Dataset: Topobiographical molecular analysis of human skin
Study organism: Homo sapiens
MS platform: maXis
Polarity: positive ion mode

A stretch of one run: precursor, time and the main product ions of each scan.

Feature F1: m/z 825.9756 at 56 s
[825.9633 100]
[822.0375 20]
[812.2898 12]
[812.1650 10]
[788.1025 11]
[771.8437 10]
[693.9222 11]
[692.5209 12]
[668.1387 10]
[581.9416 10]
[554.4434 12]
[548.3577 11]
[547.3055 17]
[515.0962 11]
[423.6733 9]
[413.2574 17]
[340.2313 12]
[326.9828 9]

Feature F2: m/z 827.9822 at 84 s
[826.2890 13]
[825.9678 100]
[815.9332 16]
[782.1003 14]
[695.3292 15]
[686.5459 11]
[642.5336 14]
[628.2849 13]
[595.5005 15]
[577.2949 14]
[559.5600 15]
[559.1743 13]
[549.3782 19]
[547.9432 17]
[545.0696 14]
[543.3992 13]
[359.0635 17]
[306.2462 15]

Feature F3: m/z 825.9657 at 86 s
[825.9682 100]
[822.0099 19]
[800.6991 16]
[751.0483 21]
[746.5852 19]
[740.9872 16]
[683.7554 16]
[672.3353 14]
[654.8027 16]
[633.8210 19]
[629.1726 22]
[618.6403 16]
[599.0198 14]
[557.4870 17]
[526.6168 16]
[497.3930 18]
[307.8320 14]
[279.0767 13]

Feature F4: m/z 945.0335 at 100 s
[922.0319 59]
[854.5185 69]
[837.9764 69]
[785.7758 58]
[770.8217 70]
[656.1012 95]
[618.4127 100]
[614.0924 58]
[604.4746 52]
[602.9255 49]
[555.7789 66]
[514.7216 82]
[480.0603 55]
[398.2696 70]
[359.0635 64]
[352.9801 55]
[340.8185 85]
[250.9868 69]

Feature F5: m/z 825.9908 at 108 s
[823.0082 61]
[755.5410 64]
[745.7213 83]
[727.4597 61]
[689.9794 79]
[672.6035 76]
[649.8852 74]
[640.5386 80]
[556.0555 64]
[548.4647 71]
[546.8635 99]
[529.0479 67]
[501.3131 100]
[425.1278 93]
[420.4859 70]
[398.9645 61]
[359.9044 63]
[263.9239 89]

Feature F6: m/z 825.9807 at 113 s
[824.3748 74]
[822.0174 74]
[809.5709 76]
[809.0447 71]
[775.9714 76]
[712.5270 95]
[693.9648 69]
[654.0751 95]
[652.1435 82]
[588.7729 85]
[565.3525 81]
[551.8844 84]
[548.3390 85]
[486.4220 100]
[476.2416 71]
[474.0089 84]
[469.3177 84]
[450.9681 69]

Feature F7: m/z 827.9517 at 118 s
[825.9663 100]
[810.1257 15]
[779.7936 16]
[756.9303 15]
[731.9030 15]
[691.1031 17]
[686.7752 14]
[676.8245 16]
[667.1365 19]
[662.7563 15]
[603.9564 20]
[555.7273 17]
[554.5698 17]
[550.1103 15]
[546.1940 15]
[464.7314 17]
[385.8525 19]
[300.2886 15]

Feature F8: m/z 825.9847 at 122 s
[823.6725 59]
[819.6473 59]
[818.4747 81]
[774.8636 83]
[774.7087 67]
[773.0100 73]
[719.9046 65]
[684.3067 72]
[657.2276 100]
[615.3844 84]
[545.3715 72]
[544.1060 63]
[451.7964 63]
[361.1923 65]
[355.1995 64]
[306.8626 59]
[273.2856 87]
[153.0532 69]

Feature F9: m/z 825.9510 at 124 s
[775.7609 76]
[763.2694 72]
[685.3582 82]
[682.0505 88]
[669.2136 70]
[658.3754 76]
[654.6805 79]
[597.5068 85]
[595.5685 78]
[581.9357 67]
[506.3804 81]
[499.1955 88]
[492.0620 97]
[439.5025 78]
[438.8606 72]
[418.9741 69]
[359.0597 73]
[185.0458 100]

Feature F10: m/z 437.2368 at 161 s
[437.2406 100]
[422.2007 18]
[399.2666 13]
[382.2314 14]
[374.1705 15]
[372.8904 11]
[368.2040 13]
[361.0374 12]
[356.1898 18]
[338.2018 13]
[336.1820 24]
[334.8231 15]
[281.7579 14]
[269.1159 14]
[262.8908 13]
[257.9575 15]
[234.0038 11]
[203.0477 13]

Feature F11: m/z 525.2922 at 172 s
[525.2933 100]
[523.7770 15]
[522.9125 15]
[522.2350 14]
[508.5041 17]
[499.0000 17]
[496.3067 15]
[468.4908 15]
[451.1878 15]
[413.2533 21]
[402.1092 14]
[396.2517 19]
[374.9943 15]
[255.0618 13]
[243.9346 16]
[242.0371 15]
[196.1019 14]
[165.1281 15]

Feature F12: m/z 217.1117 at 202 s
[215.0899 79]
[213.1002 89]
[197.9333 100]
[189.1266 38]
[181.0497 71]
[180.9213 68]
[178.0143 67]
[157.0206 75]
[141.0915 49]
[133.9362 74]
[113.0623 69]

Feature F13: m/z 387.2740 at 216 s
[371.8618 11]
[369.1855 9]
[348.0609 10]
[347.1783 9]
[345.1947 9]
[341.2253 9]
[328.2284 9]
[297.1569 10]
[269.0245 10]
[259.1216 10]
[252.0814 9]
[239.2448 9]
[237.0379 13]
[223.1608 9]
[223.1370 10]
[206.1348 19]
[205.1324 100]
[134.9833 10]

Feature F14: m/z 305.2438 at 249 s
[305.2475 100]
[303.2338 15]
[303.1693 14]
[303.1111 37]
[298.0456 14]
[283.0413 15]
[270.0630 14]
[266.2652 13]
[250.0644 21]
[245.8893 15]
[223.1281 15]
[223.0657 15]
[206.8947 20]
[205.0649 13]
[199.1749 14]
[199.0626 13]
[165.0744 15]
[149.0491 15]

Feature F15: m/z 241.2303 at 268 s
[241.2300 100]
[239.2089 17]
[239.1550 56]
[239.0897 28]
[217.1434 16]
[208.1440 17]
[202.1360 15]
[195.2449 18]
[189.0855 16]
[181.0828 29]
[178.1151 15]
[176.9649 15]
[161.1119 16]
[137.1386 17]
[129.1345 17]
[119.0855 17]
[119.0096 19]
[111.0725 15]

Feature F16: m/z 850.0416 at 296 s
[850.0537 78]
[845.0673 25]
[814.4564 19]
[808.9990 29]
[808.3148 16]
[808.0009 100]
[743.1217 19]
[688.3030 18]
[658.2068 18]
[537.1017 18]
[528.8281 17]
[472.9830 17]
[447.9867 17]
[444.0732 19]
[441.2011 18]
[376.3820 20]
[350.1419 21]
[96.1195 18]

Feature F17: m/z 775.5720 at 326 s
[517.1027 23]
[516.0924 40]
[515.0870 100]
[493.3137 19]
[465.0783 26]
[464.0839 56]
[463.0895 56]
[439.0637 18]
[422.0481 18]
[421.0412 59]
[405.0161 29]
[387.0006 19]
[345.0052 25]
[339.2236 18]
[270.9659 22]
[250.9742 20]
[153.0692 65]
[80.0165 19]

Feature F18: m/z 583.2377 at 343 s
[399.0716 30]
[382.0607 36]
[381.0623 72]
[365.0588 16]
[365.0240 17]
[364.0523 46]
[363.0557 94]
[350.9127 16]
[330.0759 18]
[311.0537 17]
[305.0317 17]
[303.1110 23]
[289.0234 24]
[288.0205 26]
[287.0228 100]
[271.0125 23]
[269.0150 68]
[163.1252 15]

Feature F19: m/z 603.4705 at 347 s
[603.4639 61]
[565.1868 19]
[564.2698 19]
[555.9053 20]
[555.8115 21]
[555.5349 21]
[545.7011 25]
[511.2166 20]
[437.2701 21]
[382.0718 19]
[357.2316 32]
[339.2222 100]
[325.9584 21]
[322.0203 21]
[321.2137 42]
[302.8272 21]
[287.1216 20]
[160.9378 19]

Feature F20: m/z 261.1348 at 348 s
[261.1319 100]
[259.0959 9]
[246.8133 5]
[245.2378 8]
[243.2391 10]
[242.9879 10]
[241.1436 11]
[240.0021 10]
[239.8912 9]
[230.1163 14]
[227.7749 13]
[222.1694 9]
[218.9438 11]
[216.2240 10]
[213.0159 9]
[183.9084 9]
[152.0557 14]
[144.9615 11]

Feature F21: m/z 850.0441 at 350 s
[850.0516 74]
[810.0158 23]
[808.8803 21]
[808.0004 100]
[796.7133 26]
[772.6005 16]
[689.2896 16]
[680.0673 16]
[640.9915 18]
[601.8903 19]
[584.1727 16]
[537.1096 38]
[497.0545 28]
[495.0668 24]
[483.5921 23]
[479.2063 16]
[311.1946 19]
[221.1359 19]

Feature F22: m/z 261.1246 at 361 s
[259.1194 92]
[247.2259 55]
[245.9298 57]
[242.0710 64]
[241.2146 74]
[236.0375 71]
[232.0211 71]
[225.9833 71]
[224.0559 100]
[221.1566 52]
[219.8482 60]
[200.9810 84]
[197.0528 79]
[191.0983 72]
[186.2219 55]
[186.1133 66]
[158.8177 80]
[114.9545 62]

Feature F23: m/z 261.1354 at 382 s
[261.1337 100]
[259.2431 10]
[259.1183 21]
[251.1317 10]
[244.2141 12]
[242.2970 13]
[233.8242 16]
[208.1353 13]
[202.8945 10]
[200.0347 14]
[197.0527 14]
[182.1244 15]
[162.8967 10]
[150.9809 10]

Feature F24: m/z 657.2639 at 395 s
[539.1668 18]
[523.1701 29]
[522.1715 19]
[521.1656 38]
[482.2414 18]
[479.1149 20]
[440.0903 18]
[439.0693 22]
[438.0745 49]
[437.0724 69]
[427.1209 24]
[414.3010 18]
[386.0791 23]
[385.0811 59]
[361.0439 46]
[344.0335 47]
[343.0332 100]
[196.0962 19]

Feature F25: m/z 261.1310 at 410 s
[261.1318 100]
[259.2303 4]
[259.1663 7]
[259.1211 10]
[244.0431 6]
[243.0747 8]
[239.0970 5]
[219.9307 8]
[211.8765 6]
[207.1264 10]
[176.9198 8]
[175.1201 9]
[161.0387 9]
[160.9831 7]
[137.9667 7]
[129.9472 5]
[110.9740 6]
[107.9421 9]

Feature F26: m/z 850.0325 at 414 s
[848.4933 19]
[808.9985 24]
[807.9947 100]
[796.7355 19]
[715.2399 21]
[673.0673 19]
[670.3455 20]
[590.1166 19]
[569.4645 18]
[539.1059 25]
[534.9379 20]
[496.0760 31]
[495.0622 25]
[491.2370 19]
[487.1545 20]
[418.1315 18]
[398.2018 18]
[241.0694 18]

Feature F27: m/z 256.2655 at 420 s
[256.2642 100]
[237.2246 14]
[232.1240 13]
[225.1379 12]
[218.0969 16]
[215.8879 14]
[210.9279 12]
[198.9559 14]
[195.2365 12]
[192.9090 15]
[177.9690 12]
[177.1130 12]
[149.0417 13]
[132.9963 13]
[121.1038 12]
[117.0905 12]
[103.0779 13]
[94.0153 13]

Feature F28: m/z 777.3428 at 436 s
[642.2336 25]
[641.2181 38]
[600.1735 21]
[599.1756 33]
[516.0820 30]
[515.0869 51]
[505.1470 40]
[465.0890 38]
[464.0916 38]
[463.0890 70]
[440.0588 23]
[439.0536 24]
[423.0362 37]
[422.0397 23]
[421.0433 100]
[405.0091 83]
[369.0441 30]
[153.0704 31]

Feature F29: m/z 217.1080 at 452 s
[217.1069 100]
[215.1237 9]
[214.9069 8]
[214.1203 5]
[206.0543 8]
[203.0673 8]
[198.9390 6]
[182.0492 6]
[178.9654 8]
[178.0274 3]
[174.9701 8]
[164.9006 4]
[152.1808 5]
[141.0914 5]
[131.1471 5]
[103.0577 8]
[91.9630 7]

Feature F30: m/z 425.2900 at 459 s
[425.2873 100]
[423.3658 13]
[407.1259 13]
[377.2274 12]
[367.3607 11]
[365.2556 13]
[362.2361 13]
[359.2064 13]
[337.3388 13]
[323.2384 12]
[321.2461 12]
[315.1815 34]
[299.1864 12]
[269.8601 14]
[253.0358 12]
[220.8135 14]
[173.1882 15]
[161.0815 13]

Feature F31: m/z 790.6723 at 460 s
[789.0177 16]
[788.5977 11]
[788.4630 13]
[787.1137 11]
[745.4382 11]
[455.3118 10]
[439.0727 11]
[408.3400 11]
[407.3329 52]
[406.3299 100]
[384.7589 14]
[360.3266 28]
[341.2112 11]
[302.2181 13]
[289.2554 11]
[225.0543 11]
[203.1637 12]
[184.0675 10]

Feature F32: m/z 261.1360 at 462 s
[261.1329 100]
[259.1694 7]
[259.1214 7]
[254.7599 7]
[247.0726 6]
[237.9020 7]
[236.8999 5]
[214.9798 9]
[214.1262 8]
[208.8532 10]
[182.1351 3]
[174.0478 5]
[165.0564 9]
[158.9831 6]
[144.0839 9]
[139.0364 9]
[124.9668 7]

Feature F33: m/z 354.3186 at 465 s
[354.3185 100]
[337.3169 16]
[337.2786 15]
[337.1744 15]
[334.3499 15]
[331.3453 26]
[331.3038 40]
[313.2808 15]
[310.2443 15]
[308.3030 15]
[296.1289 16]
[272.7234 16]
[252.8460 15]
[227.1418 15]
[197.1700 15]
[184.9591 15]
[137.1013 18]
[101.0603 20]

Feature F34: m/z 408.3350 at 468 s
[408.3343 11]
[406.3318 100]
[405.3460 8]
[391.1367 7]
[387.7863 10]
[387.2756 9]
[369.2082 8]
[367.2083 7]
[361.2676 7]
[360.3279 10]
[323.2777 9]
[310.1777 7]
[299.3722 7]
[299.1459 9]
[266.2520 8]
[229.2059 7]
[221.1772 7]
[219.8068 7]

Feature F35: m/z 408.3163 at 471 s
[406.3298 100]
[406.2675 8]
[390.3582 8]
[389.2469 8]
[368.9865 9]
[364.2793 8]
[361.3298 14]
[360.3265 41]
[360.2589 10]
[325.1759 8]
[253.2510 8]
[250.1757 9]
[249.0995 8]
[195.1836 10]
[191.1174 7]
[162.0220 7]
[100.9004 8]
[75.0450 7]

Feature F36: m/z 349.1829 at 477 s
[349.1851 100]
[347.2595 10]
[347.1854 12]
[347.1594 13]
[332.3090 12]
[328.8662 11]
[324.8137 11]
[322.3200 14]
[306.2563 10]
[304.2679 12]
[302.2423 14]
[290.2033 11]
[275.0341 11]
[244.7987 11]
[221.1535 10]
[197.1699 13]
[139.8843 10]
[123.9394 11]

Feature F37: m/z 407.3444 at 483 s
[405.7184 57]
[405.2602 98]
[405.2218 49]
[403.1864 57]
[385.1804 52]
[371.0410 59]
[360.3190 67]
[357.2375 53]
[343.2422 52]
[321.2104 53]
[306.2563 58]
[296.2966 55]
[295.1986 49]
[276.0939 57]
[261.8210 51]
[250.1793 100]
[197.1253 55]
[157.9515 53]

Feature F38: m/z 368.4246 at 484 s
[368.4258 100]
[366.3625 8]
[366.3008 8]
[353.8097 8]
[349.2936 7]
[345.2867 9]
[327.3566 10]
[326.8386 10]
[326.3462 9]
[321.1191 7]
[306.1867 9]
[303.0139 10]
[285.2539 9]
[284.8106 9]
[283.2686 11]
[261.0395 8]
[213.1871 8]
[203.1013 9]

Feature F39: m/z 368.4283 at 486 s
[368.4264 100]
[366.8919 10]
[366.3701 12]
[366.2065 10]
[351.2852 10]
[350.3538 12]
[329.8950 14]
[295.8620 12]
[281.0902 13]
[281.0502 10]
[269.2625 11]
[261.2581 10]
[237.0652 11]
[215.0672 10]
[191.1834 9]
[183.1780 11]
[133.1133 10]
[128.9333 11]

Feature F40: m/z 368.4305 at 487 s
[368.4294 100]
[366.1494 14]
[333.2197 13]
[326.9933 14]
[315.3061 9]
[309.1347 8]
[301.0816 11]
[300.0264 10]
[295.0825 9]
[285.2808 16]
[281.0536 10]
[275.1396 11]
[203.0644 10]
[199.1691 13]
[184.9996 11]
[178.1627 11]
[148.1204 12]
[109.1024 13]

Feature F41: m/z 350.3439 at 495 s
[350.3450 100]
[348.1013 18]
[333.2778 13]
[332.2763 14]
[331.3058 14]
[329.9311 14]
[321.3102 14]
[314.7589 14]
[306.0475 20]
[303.1836 13]
[288.1603 16]
[287.0977 19]
[265.1496 14]
[237.1479 15]
[231.0645 15]
[222.8249 13]
[193.0553 14]
[181.0816 13]

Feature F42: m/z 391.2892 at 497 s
[389.2997 31]
[389.2390 38]
[375.3367 33]
[373.3356 32]
[362.6563 35]
[359.2214 33]
[347.2112 51]
[343.8062 33]
[340.3336 39]
[337.2620 43]
[279.1614 100]
[250.0012 32]
[225.1796 29]
[179.9459 44]
[171.0641 35]
[159.0106 31]
[149.0251 75]
[113.1299 29]

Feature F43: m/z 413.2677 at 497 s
[413.2664 100]
[411.3082 8]
[411.1207 5]
[410.3693 6]
[376.3216 4]
[375.3213 5]
[372.1706 8]
[366.3761 6]
[301.1394 15]
[299.6923 7]
[272.6971 5]
[264.8517 5]
[249.1528 4]
[198.8857 7]
[189.0170 6]
[184.0459 5]
[128.1058 4]
[111.0431 5]

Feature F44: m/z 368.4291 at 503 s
[368.4259 100]
[366.3663 7]
[357.2976 7]
[350.2942 7]
[349.3121 6]
[333.2560 8]
[321.1355 6]
[307.1515 7]
[297.9079 7]
[287.0944 9]
[275.2716 9]
[269.2168 6]
[263.8557 8]
[225.0035 9]
[210.0967 8]
[129.0531 8]
[122.0424 8]
[110.1186 6]

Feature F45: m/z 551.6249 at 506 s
[551.6329 100]
[549.2143 20]
[548.4967 19]
[530.4938 24]
[528.0915 18]
[527.9955 19]
[503.5193 19]
[462.2815 17]
[413.2824 19]
[379.2829 17]
[360.3268 19]
[353.2861 17]
[324.1078 20]
[307.2247 17]
[304.2616 17]
[300.3331 18]
[278.1733 17]
[235.1642 17]

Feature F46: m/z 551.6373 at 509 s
[551.6349 100]
[540.9926 18]
[540.4999 16]
[539.4948 17]
[530.4847 22]
[529.5322 22]
[511.4860 16]
[510.9688 16]
[490.1132 16]
[445.4052 16]
[425.4062 15]
[385.3247 16]
[353.1553 17]
[283.2921 19]
[248.2526 17]
[246.9287 16]
[217.1080 16]
[189.0552 16]

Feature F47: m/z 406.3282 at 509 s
[406.3305 100]
[404.7014 12]
[403.2942 12]
[388.2860 11]
[363.3118 11]
[360.3291 11]
[352.3222 12]
[343.8689 13]
[340.9980 14]
[340.2125 11]
[322.2057 12]
[301.2748 14]
[250.1805 17]
[236.1596 11]
[224.8812 11]
[201.0034 11]
[188.1402 11]
[111.1206 12]

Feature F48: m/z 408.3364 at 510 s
[406.3311 100]
[406.2193 15]
[399.4648 15]
[387.0954 14]
[376.3238 15]
[371.1513 17]
[370.4512 17]
[366.3806 16]
[348.7881 14]
[346.3482 15]
[327.7741 15]
[282.1082 17]
[264.2079 15]
[250.1784 34]
[248.1523 15]
[221.1784 16]
[221.1476 19]
[209.0170 16]

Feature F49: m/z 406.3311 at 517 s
[406.3308 100]
[404.2019 11]
[403.7416 12]
[398.9998 9]
[392.7077 9]
[391.3097 9]
[362.3003 10]
[359.2176 10]
[358.3172 10]
[335.8972 10]
[321.2317 10]
[313.2116 9]
[294.1401 10]
[266.1740 9]
[241.2391 9]
[227.1837 9]
[149.1339 13]
[136.0761 9]

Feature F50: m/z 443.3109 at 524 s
[443.3072 20]
[441.3007 100]
[427.0898 15]
[418.0580 15]
[401.3393 16]
[399.3375 18]
[391.1995 15]
[389.8828 15]
[384.7666 16]
[357.1434 16]
[349.0965 19]
[304.1332 16]
[275.1099 18]
[266.7682 16]
[216.1917 14]
[167.1841 14]
[123.1193 14]
[115.0760 14]

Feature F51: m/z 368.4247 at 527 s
[368.4285 100]
[366.3510 8]
[366.1432 8]
[352.3259 6]
[344.1714 7]
[335.3033 6]
[283.2619 6]
[283.0209 6]
[252.8839 6]
[248.2056 10]
[246.0699 6]
[218.0850 7]
[217.0846 6]
[210.1227 6]
[200.0120 7]
[188.9650 8]
[184.9347 9]
[132.8472 7]

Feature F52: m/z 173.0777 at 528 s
[173.0790 100]
[171.1629 9]
[171.0588 6]
[163.9696 7]
[157.1725 4]
[154.8595 7]
[148.9834 6]
[143.0020 7]
[138.9788 8]
[131.0832 10]
[126.1078 12]
[125.1291 9]
[100.1128 10]
[98.9598 5]

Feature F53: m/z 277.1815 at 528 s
[277.1804 100]
[275.1791 12]
[261.1776 11]
[259.1117 14]
[258.8716 14]
[256.7574 11]
[254.2775 11]
[254.0648 11]
[252.8617 11]
[236.0587 12]
[230.9285 10]
[219.1711 18]
[215.0351 10]
[210.9769 11]
[171.8480 11]
[167.0556 12]
[145.0045 17]
[137.0989 10]

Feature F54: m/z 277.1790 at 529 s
[277.1776 100]
[275.1516 7]
[275.1211 15]
[275.0868 7]
[258.0658 8]
[257.9188 10]
[254.0587 12]
[253.2636 8]
[251.0747 10]
[243.7230 7]
[236.1626 9]
[225.8695 7]
[222.1158 7]
[201.0768 7]
[179.0691 8]
[178.1122 8]
[175.1174 7]
[126.9669 8]

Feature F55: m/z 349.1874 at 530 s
[349.1854 100]
[347.3706 6]
[347.2594 5]
[347.2075 5]
[347.1815 5]
[335.3033 6]
[315.2707 7]
[311.1425 6]
[306.2876 8]
[304.2590 9]
[302.2506 7]
[291.2002 7]
[280.8101 6]
[261.7919 6]
[240.2423 6]
[236.2451 6]
[156.1393 5]
[145.9593 7]

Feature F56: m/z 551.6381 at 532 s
[551.6321 100]
[549.4163 18]
[543.8947 16]
[539.9960 31]
[539.5056 16]
[533.4802 14]
[528.4982 16]
[519.0212 19]
[471.3618 16]
[439.7646 16]
[385.3637 15]
[381.2998 14]
[377.6754 15]
[319.9817 17]
[311.2434 16]
[299.2895 14]
[234.0156 15]
[197.0163 14]

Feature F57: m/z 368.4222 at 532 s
[368.4265 100]
[366.2569 8]
[366.1946 9]
[366.1341 8]
[352.3670 9]
[350.3425 12]
[350.3053 10]
[334.7936 8]
[329.0212 10]
[325.3300 8]
[321.1176 9]
[311.9702 8]
[310.3072 9]
[262.2620 9]
[257.1559 9]
[254.7757 8]
[159.8745 10]
[125.9381 13]

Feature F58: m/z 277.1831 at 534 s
[277.1795 100]
[275.2012 13]
[275.1693 8]
[257.2580 13]
[243.8845 11]
[242.7583 11]
[233.0643 12]
[220.1755 11]
[219.0583 9]
[218.9759 7]
[218.9347 8]
[216.8414 9]
[181.1191 11]
[171.1447 11]
[149.0271 8]
[107.9648 9]
[87.0836 9]
[86.0030 9]

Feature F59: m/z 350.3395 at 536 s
[348.6581 100]
[333.1688 79]
[331.3234 75]
[322.1949 63]
[307.1863 71]
[304.2643 95]
[303.3009 68]
[292.2635 78]
[282.9640 74]
[267.2849 79]
[259.1501 78]
[240.8469 77]
[224.2046 77]
[211.0954 79]
[207.1005 79]
[162.8965 70]
[123.1215 73]
[112.1188 73]

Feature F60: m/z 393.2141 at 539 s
[393.2108 100]
[391.2769 12]
[391.2070 16]
[391.1326 10]
[370.4014 9]
[369.1927 10]
[347.2853 9]
[331.9971 11]
[331.1895 10]
[304.2615 10]
[284.8105 10]
[282.8938 9]
[236.1656 10]
[217.0816 12]
[201.0034 9]
[154.9783 9]
[149.0238 17]
[136.1596 10]
